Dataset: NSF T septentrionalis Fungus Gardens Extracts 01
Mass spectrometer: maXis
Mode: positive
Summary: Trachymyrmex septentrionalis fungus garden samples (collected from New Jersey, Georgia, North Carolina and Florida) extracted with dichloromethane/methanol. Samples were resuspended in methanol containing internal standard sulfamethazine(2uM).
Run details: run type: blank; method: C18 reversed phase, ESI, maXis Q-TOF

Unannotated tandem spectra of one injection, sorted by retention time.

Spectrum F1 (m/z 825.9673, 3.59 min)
peakList:
  304.9809: 3
  339.9303: 3
  407.9417: 3
  411.1310: 3
  417.9816: 2
  482.9718: 2
  500.8871: 2
  576.6944: 2
  581.9402: 3
  598.9825: 3
  707.6745: 2
  822.0070: 8
  823.0109: 3
  825.9654: 100

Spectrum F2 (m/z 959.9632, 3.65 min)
peakList:
  237.1029: 8
  283.8386: 7
  349.9683: 11
  379.4373: 12
  414.2668: 7
  448.4590: 8
  505.7933: 8
  517.0145: 8
  574.9254: 9
  622.8779: 7
  631.1685: 7
  670.9120: 9
  944.0006: 7
  957.9905: 100

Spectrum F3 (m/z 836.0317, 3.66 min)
peakList:
  367.1146: 18
  495.0186: 14
  515.9343: 13
  576.8579: 14
  614.8651: 14
  668.7662: 13
  675.9796: 20
  700.5728: 11
  736.9600: 12
  760.1060: 14
  808.0052: 80
  809.0060: 33
  809.1099: 13
  836.0318: 100

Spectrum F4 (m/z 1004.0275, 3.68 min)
peakList:
  295.1463: 8
  433.8678: 8
  467.9076: 5
  515.7352: 6
  537.7566: 6
  574.8771: 6
  723.9768: 6
  762.8802: 6
  887.8311: 7
  904.8889: 6
  922.0120: 7
  943.9923: 100
  944.1021: 6
  944.9979: 16

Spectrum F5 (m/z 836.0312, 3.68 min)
peakList:
  241.0990: 7
  318.9690: 8
  460.9339: 9
  500.4178: 14
  544.9123: 12
  547.0836: 8
  585.1061: 7
  590.9673: 9
  599.2410: 9
  638.6782: 7
  668.8762: 10
  808.0004: 100
  808.9951: 35
  836.0272: 59

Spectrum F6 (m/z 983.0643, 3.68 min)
peakList:
  376.9457: 10
  416.9728: 10
  429.9469: 8
  499.7919: 8
  581.6026: 10
  703.9307: 8
  718.8449: 10
  777.0137: 9
  783.8770: 8
  922.0035: 100
  923.0054: 23
  923.1271: 10
  924.0007: 9
  943.9944: 19

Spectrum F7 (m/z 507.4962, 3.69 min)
peakList:
  238.9642: 38
  246.9877: 38
  306.9635: 59
  311.1557: 53
  321.9586: 41
  330.9938: 60
  354.9776: 43
  386.4670: 100
  395.4811: 90
  411.9533: 37
  424.4868: 67
  442.4836: 44
  446.0378: 43
  498.4960: 34

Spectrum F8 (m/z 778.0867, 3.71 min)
peakList:
  322.8122: 4
  334.8696: 6
  352.8258: 4
  419.2330: 6
  484.9539: 4
  548.6400: 7
  574.8542: 4
  576.8469: 4
  587.3893: 4
  605.0303: 4
  607.6970: 5
  693.9913: 100
  694.9975: 14
  736.0601: 10

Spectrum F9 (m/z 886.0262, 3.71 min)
peakList:
  302.9031: 13
  357.8001: 16
  446.9039: 14
  532.9310: 16
  553.9028: 15
  578.3704: 13
  588.7784: 11
  679.9257: 15
  749.7233: 14
  750.9670: 14
  829.1348: 13
  843.9771: 100
  844.1062: 19
  844.9786: 25

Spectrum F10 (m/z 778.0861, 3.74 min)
peakList:
  249.0069: 10
  287.0008: 6
  328.0511: 6
  368.9605: 6
  472.8307: 6
  472.9378: 5
  485.0146: 8
  541.9667: 6
  571.0257: 6
  578.9473: 6
  643.8475: 6
  693.9914: 100
  694.9858: 15
  701.0116: 6

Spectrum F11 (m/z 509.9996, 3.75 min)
peakList:
  208.0289: 14
  213.1154: 14
  237.0250: 15
  328.9079: 14
  339.9771: 14
  342.9329: 14
  367.0525: 21
  386.4770: 100
  391.0772: 13
  395.4872: 16
  424.4635: 31
  442.4884: 32
  442.9813: 14
  480.4803: 17

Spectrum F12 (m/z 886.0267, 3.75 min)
peakList:
  310.0669: 16
  311.0565: 15
  394.9336: 9
  430.8242: 10
  525.9062: 11
  572.9190: 10
  601.9012: 9
  668.8588: 8
  701.9988: 9
  727.9691: 8
  765.7094: 9
  843.9817: 100
  844.0496: 13
  845.0331: 9

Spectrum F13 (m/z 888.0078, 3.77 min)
peakList:
  208.1268: 17
  372.9179: 15
  495.9887: 15
  530.9780: 15
  572.9380: 16
  613.7480: 16
  627.0096: 14
  651.1551: 14
  674.8033: 18
  753.1990: 14
  776.9471: 14
  779.4073: 15
  843.9733: 100
  866.0922: 30

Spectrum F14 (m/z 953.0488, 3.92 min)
peakList:
  175.0462: 34
  416.9805: 45
  455.0966: 38
  480.4808: 58
  632.8403: 28
  687.8713: 34
  707.7644: 28
  745.7743: 45
  785.8596: 48
  922.0222: 100
  922.1123: 30
  923.0251: 78
  924.0942: 31
  940.9664: 35

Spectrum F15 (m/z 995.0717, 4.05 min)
peakList:
  324.9006: 5
  394.0338: 9
  408.8972: 7
  498.4923: 5
  539.5079: 7
  575.8530: 5
  576.8292: 6
  788.7827: 5
  792.8318: 6
  830.0022: 6
  866.8634: 6
  895.0475: 7
  922.0181: 100
  923.0293: 15

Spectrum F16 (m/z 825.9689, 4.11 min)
peakList:
  219.1247: 4
  408.8517: 3
  582.0898: 3
  601.0557: 3
  601.0883: 4
  611.8585: 4
  617.8111: 3
  632.0406: 3
  643.7513: 4
  665.8732: 3
  711.9609: 3
  735.1406: 3
  822.0248: 11
  825.9661: 100

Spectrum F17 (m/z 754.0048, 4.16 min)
peakList:
  253.9718: 5
  278.8692: 5
  299.9219: 3
  474.7207: 4
  498.7129: 4
  504.9890: 3
  543.9592: 5
  579.9333: 5
  606.5418: 5
  708.0232: 5
  709.0363: 7
  711.9550: 100
  712.9492: 11
  713.9496: 36

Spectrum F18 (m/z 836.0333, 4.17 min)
peakList:
  404.9206: 12
  419.0598: 16
  470.1247: 10
  512.4745: 9
  531.8572: 16
  537.1121: 12
  546.7306: 10
  580.8252: 12
  671.3364: 12
  710.7019: 12
  807.9993: 88
  809.0045: 32
  810.0068: 10
  836.0310: 100

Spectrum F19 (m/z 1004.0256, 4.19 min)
peakList:
  307.1573: 11
  401.0016: 8
  619.9515: 8
  622.0497: 11
  635.7637: 8
  712.6046: 9
  735.9434: 8
  829.9637: 8
  834.9578: 10
  873.0129: 8
  921.9950: 9
  943.9954: 100
  945.0101: 24
  990.0023: 10

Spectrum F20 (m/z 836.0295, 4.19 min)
peakList:
  238.9830: 15
  420.9275: 11
  435.9162: 13
  480.8495: 11
  485.9556: 15
  568.6716: 13
  596.9156: 9
  618.9228: 12
  638.2257: 10
  652.7748: 9
  749.8870: 11
  808.0028: 81
  809.0038: 39
  836.0328: 100

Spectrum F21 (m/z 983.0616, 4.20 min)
peakList:
  415.0368: 11
  428.6749: 8
  605.6398: 6
  652.0028: 10
  664.9520: 8
  682.7001: 8
  718.7025: 6
  720.3632: 8
  732.6735: 8
  867.0527: 7
  922.0081: 100
  923.0100: 20
  924.0469: 9
  931.0490: 8

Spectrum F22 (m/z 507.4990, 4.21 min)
peakList:
  312.0195: 33
  316.9157: 36
  339.8711: 34
  359.0944: 26
  363.8543: 27
  364.0117: 27
  368.9780: 28
  386.4757: 86
  395.9914: 34
  411.0015: 56
  414.4634: 41
  424.4646: 33
  451.4812: 100
  451.9875: 27

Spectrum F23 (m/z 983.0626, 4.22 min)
peakList:
  185.0404: 10
  222.0722: 8
  377.9585: 8
  523.0881: 9
  636.5190: 7
  644.8091: 11
  670.7746: 9
  772.8037: 8
  851.0329: 8
  864.5128: 8
  921.9165: 11
  922.0137: 100
  923.0150: 20
  941.5826: 9

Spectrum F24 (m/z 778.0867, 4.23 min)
peakList:
  200.0707: 9
  288.1245: 8
  293.9377: 7
  384.9735: 8
  444.9836: 7
  453.8437: 9
  476.6628: 7
  521.8801: 11
  631.0223: 8
  650.9016: 6
  693.9940: 100
  694.9940: 27
  695.9925: 9
  736.0555: 7

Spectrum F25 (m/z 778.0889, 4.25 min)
peakList:
  220.0260: 5
  382.9562: 5
  395.0060: 4
  413.2577: 4
  419.0890: 6
  518.0507: 4
  611.1115: 5
  633.1979: 6
  690.6570: 5
  693.9888: 100
  694.9730: 4
  695.0173: 15
  695.9950: 12
  735.9747: 6

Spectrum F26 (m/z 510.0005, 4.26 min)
peakList:
  193.0250: 18
  350.4277: 26
  368.4133: 21
  377.4662: 31
  386.4734: 19
  395.4832: 100
  399.1692: 19
  404.4844: 19
  415.1390: 42
  432.4882: 18
  437.1339: 18
  442.4905: 32
  451.4955: 35
  453.9522: 22

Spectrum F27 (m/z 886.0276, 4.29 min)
peakList:
  376.8895: 12
  389.9594: 11
  477.1362: 14
  483.1519: 15
  587.5870: 15
  592.9763: 12
  651.6065: 15
  729.0044: 12
  737.1095: 12
  814.8888: 11
  835.3801: 12
  843.9825: 100
  844.0586: 18
  844.9863: 29

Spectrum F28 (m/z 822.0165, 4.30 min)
peakList:
  177.0707: 11
  247.9335: 9
  362.0077: 10
  446.9658: 9
  453.8526: 10
  494.8902: 11
  547.7366: 9
  557.0440: 11
  558.8986: 12
  622.9071: 8
  736.9055: 14
  742.9363: 10
  785.1099: 15
  822.0137: 100

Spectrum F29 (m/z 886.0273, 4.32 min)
peakList:
  344.9576: 10
  510.5040: 8
  566.9991: 7
  574.8293: 8
  588.7198: 7
  627.8641: 7
  646.4105: 11
  657.7488: 7
  658.9249: 7
  659.1611: 7
  701.9154: 9
  825.9666: 7
  843.9818: 100
  844.9855: 16

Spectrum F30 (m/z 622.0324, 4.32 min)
peakList:
  213.0389: 13
  250.9429: 15
  336.1165: 10
  393.9754: 9
  421.6658: 13
  428.0160: 9
  455.8264: 9
  457.9695: 11
  466.8517: 10
  490.7940: 12
  524.8439: 10
  540.0013: 15
  558.0071: 9
  622.0302: 100

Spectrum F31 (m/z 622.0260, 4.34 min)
peakList:
  276.9102: 13
  300.9902: 10
  311.9226: 11
  334.9141: 8
  350.2307: 12
  384.9637: 9
  396.9918: 8
  398.9459: 13
  425.0653: 9
  477.9781: 8
  479.0858: 8
  497.1272: 9
  540.0252: 13
  622.0338: 100

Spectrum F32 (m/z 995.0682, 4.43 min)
peakList:
  200.8792: 11
  272.8376: 10
  310.9207: 10
  460.5504: 15
  614.7302: 12
  618.7449: 10
  708.2504: 20
  748.1309: 11
  790.9964: 10
  857.1639: 10
  921.5504: 10
  922.0134: 100
  923.0025: 24
  935.0419: 11

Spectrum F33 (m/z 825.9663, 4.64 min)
peakList:
  272.9967: 4
  396.8441: 3
  458.8833: 3
  498.0817: 3
  520.9959: 3
  558.8748: 3
  592.1313: 3
  608.6078: 3
  620.8383: 3
  638.1959: 3
  670.1949: 3
  711.0259: 3
  824.0127: 4
  825.9654: 100

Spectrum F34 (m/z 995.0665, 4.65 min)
peakList:
  416.8710: 12
  501.8411: 10
  647.1713: 19
  652.8804: 17
  680.7611: 11
  698.7171: 10
  712.7787: 10
  756.8833: 11
  818.6578: 13
  839.0804: 11
  922.0099: 100
  923.0114: 27
  971.2789: 10
  992.2784: 15

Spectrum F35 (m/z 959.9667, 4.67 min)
peakList:
  338.9354: 5
  385.0212: 6
  428.2856: 5
  438.0527: 8
  451.0252: 5
  512.7672: 5
  536.8554: 5
  666.9650: 6
  721.0495: 5
  735.8116: 6
  825.9771: 10
  829.9719: 5
  922.0516: 6
  957.9894: 100

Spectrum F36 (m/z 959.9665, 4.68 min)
peakList:
  293.9885: 9
  301.1319: 10
  326.8977: 10
  366.4335: 9
  392.2963: 17
  428.9950: 16
  442.4773: 13
  579.9635: 12
  660.8334: 12
  726.7972: 9
  728.7405: 11
  798.8514: 11
  829.9788: 9
  957.9869: 100

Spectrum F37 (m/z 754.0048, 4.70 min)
peakList:
  203.8477: 3
  235.0481: 2
  447.9185: 2
  465.9266: 3
  528.0000: 3
  570.7430: 3
  579.9504: 5
  585.1163: 2
  616.7285: 3
  708.0121: 3
  711.9568: 100
  712.9590: 14
  713.9543: 33
  714.9423: 3

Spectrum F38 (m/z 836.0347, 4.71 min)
peakList:
  237.0945: 12
  409.0022: 11
  412.0490: 10
  430.8650: 9
  470.9136: 8
  477.2523: 12
  592.8415: 11
  677.4111: 9
  701.0513: 10
  756.9588: 11
  771.6118: 8
  808.0005: 100
  808.9974: 27
  836.0335: 100

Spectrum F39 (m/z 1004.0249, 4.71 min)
peakList:
  216.9834: 10
  225.1482: 14
  355.0286: 14
  396.8995: 10
  448.9038: 13
  461.1128: 11
  510.5197: 16
  561.1624: 10
  677.9630: 9
  701.7950: 9
  890.0246: 11
  922.0065: 12
  943.9891: 100
  944.9802: 9

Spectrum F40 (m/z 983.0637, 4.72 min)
peakList:
  277.9844: 6
  301.0987: 10
  323.0357: 10
  441.2783: 7
  446.9054: 6
  622.8527: 6
  757.7641: 8
  810.5662: 8
  834.6364: 7
  922.0115: 100
  923.0295: 13
  924.0031: 10
  944.0044: 12
  945.0087: 6

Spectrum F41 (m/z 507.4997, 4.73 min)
peakList:
  203.0681: 50
  226.9272: 64
  250.0177: 66
  283.9547: 51
  348.9151: 52
  386.4767: 76
  391.4478: 61
  396.0011: 64
  424.4873: 100
  433.4872: 90
  433.9777: 54
  442.4791: 93
  442.9842: 59
  451.4925: 77

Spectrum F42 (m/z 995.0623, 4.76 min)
peakList:
  234.9917: 9
  320.2428: 9
  408.4930: 13
  420.8665: 9
  436.8807: 8
  446.7085: 8
  531.0023: 8
  661.7064: 8
  678.6993: 9
  710.6539: 9
  713.2678: 8
  922.0001: 100
  922.9725: 18
  923.0195: 30

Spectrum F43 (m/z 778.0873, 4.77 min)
peakList:
  341.2690: 8
  419.2098: 11
  457.0500: 9
  485.8596: 7
  495.0135: 12
  508.6620: 8
  514.9520: 8
  516.8968: 8
  559.0534: 8
  562.8013: 8
  672.7872: 8
  693.9921: 100
  733.9369: 8
  761.3011: 8

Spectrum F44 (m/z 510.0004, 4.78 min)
peakList:
  182.0511: 17
  243.1372: 16
  266.1466: 16
  337.0977: 17
  345.7278: 17
  386.9800: 18
  395.4868: 100
  404.4873: 32
  424.4743: 78
  442.2497: 17
  442.4722: 19
  442.9988: 17
  454.9317: 20
  495.0815: 16

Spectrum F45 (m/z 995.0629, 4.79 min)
peakList:
  325.0372: 9
  437.4613: 13
  571.9384: 8
  592.8143: 7
  600.1409: 8
  610.0645: 10
  624.9709: 10
  675.0975: 12
  679.5991: 9
  702.8536: 8
  746.5874: 9
  922.0045: 100
  923.0083: 26
  929.7010: 8

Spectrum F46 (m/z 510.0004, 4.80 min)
peakList:
  249.0386: 34
  286.9987: 31
  321.9775: 32
  345.9802: 31
  354.0102: 32
  386.4774: 32
  395.4875: 59
  404.9822: 43
  424.4709: 100
  451.6545: 37
  466.9697: 33
  480.4877: 33
  481.4861: 33
  498.4921: 56

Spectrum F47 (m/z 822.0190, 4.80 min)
peakList:
  331.0772: 68
  425.0522: 100
  465.9691: 56
  474.7278: 63
  484.5585: 56
  519.0800: 54
  552.9077: 66
  624.2366: 53
  654.6353: 55
  680.1326: 52
  691.1525: 53
  711.9622: 53
  714.9729: 53
  783.9244: 86

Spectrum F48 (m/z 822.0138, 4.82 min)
peakList:
  260.0896: 15
  287.1627: 22
  296.1340: 19
  379.0594: 17
  400.3902: 16
  431.0186: 18
  506.7454: 17
  550.2919: 18
  552.8544: 16
  581.9387: 16
  649.2059: 14
  705.0308: 17
  720.9235: 15
  822.0190: 100

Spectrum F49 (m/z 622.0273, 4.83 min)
peakList:
  186.9389: 9
  225.1190: 8
  227.8461: 9
  247.9305: 11
  336.8737: 8
  369.8987: 8
  383.1615: 7
  425.9670: 9
  524.9546: 8
  540.0223: 7
  578.9047: 9
  581.0704: 7
  583.1177: 10
  622.0329: 100

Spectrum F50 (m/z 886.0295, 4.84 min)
peakList:
  300.9931: 11
  332.8222: 8
  337.9716: 14
  398.9592: 8
  468.7782: 11
  506.9619: 8
  572.8870: 10
  582.8476: 8
  610.8254: 9
  632.9164: 9
  698.0264: 9
  718.7838: 10
  843.9878: 100
  844.9769: 18

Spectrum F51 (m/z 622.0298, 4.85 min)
peakList:
  253.0306: 11
  340.2364: 14
  385.8597: 10
  393.9720: 11
  430.8201: 9
  434.8865: 10
  451.0817: 14
  461.2865: 10
  477.2764: 10
  478.9748: 9
  482.9219: 10
  540.0092: 37
  541.0070: 22
  622.0248: 100

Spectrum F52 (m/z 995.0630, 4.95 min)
peakList:
  185.0399: 8
  340.0093: 13
  387.1235: 18
  491.2030: 8
  496.9503: 13
  498.4833: 14
  512.0078: 8
  554.1761: 8
  570.7381: 12
  751.9555: 8
  836.1757: 10
  866.9213: 9
  922.0168: 100
  923.0179: 35

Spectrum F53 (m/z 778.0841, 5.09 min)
peakList:
  390.9072: 11
  426.9515: 14
  433.9352: 11
  478.9697: 11
  516.8429: 10
  559.0051: 10
  561.4709: 13
  597.9821: 10
  668.9213: 11
  676.6572: 12
  693.9827: 100
  694.9939: 24
  714.0592: 13
  743.2298: 9

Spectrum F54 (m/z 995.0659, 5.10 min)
peakList:
  205.0557: 8
  391.9130: 9
  400.9649: 8
  560.6859: 7
  577.9070: 16
  599.9297: 8
  618.7738: 8
  702.8313: 10
  778.4174: 14
  829.0513: 7
  922.0186: 100
  922.4030: 15
  922.9784: 12
  923.0547: 10

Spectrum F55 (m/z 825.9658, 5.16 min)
peakList:
  211.1433: 3
  234.9796: 3
  290.8503: 2
  296.9899: 3
  410.0753: 2
  456.9385: 3
  525.0480: 2
  535.4275: 3
  552.9183: 3
  608.4177: 2
  680.8361: 3
  693.9500: 3
  822.0094: 5
  825.9660: 100

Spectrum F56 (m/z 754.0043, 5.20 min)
peakList:
  189.0574: 6
  273.0255: 7
  388.9921: 5
  441.7939: 5
  504.7604: 5
  539.8010: 5
  579.9363: 5
  676.0043: 5
  695.2638: 5
  708.0180: 6
  711.9578: 100
  712.0615: 7
  712.9573: 15
  713.9503: 30

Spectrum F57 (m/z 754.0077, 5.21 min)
peakList:
  221.0849: 5
  284.9336: 4
  334.9805: 4
  340.9085: 4
  402.9153: 5
  434.9357: 5
  469.9153: 6
  471.0598: 5
  493.2493: 5
  711.7159: 4
  711.9620: 100
  712.9617: 17
  713.9558: 51
  714.9496: 9

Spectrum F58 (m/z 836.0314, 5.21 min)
peakList:
  280.1148: 11
  593.7186: 13
  604.0649: 13
  612.9581: 18
  614.8139: 10
  643.9872: 13
  674.7484: 11
  775.9899: 13
  802.4723: 14
  808.0075: 97
  808.3456: 14
  809.0082: 12
  818.4380: 16
  836.0306: 100

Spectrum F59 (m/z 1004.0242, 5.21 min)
peakList:
  391.8288: 11
  420.2836: 10
  511.1562: 11
  638.8545: 13
  732.6652: 11
  768.9961: 13
  790.0605: 16
  816.2319: 15
  858.0133: 11
  912.0157: 11
  921.9921: 13
  943.9973: 100
  945.1016: 13
  946.0320: 18

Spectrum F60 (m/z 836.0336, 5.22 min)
peakList:
  289.0045: 10
  355.9268: 13
  436.8089: 11
  443.0251: 10
  475.8214: 11
  488.8672: 11
  496.0292: 12
  534.8434: 11
  577.1126: 10
  722.8414: 12
  807.9998: 100
  809.0168: 18
  829.0628: 11
  836.0237: 55
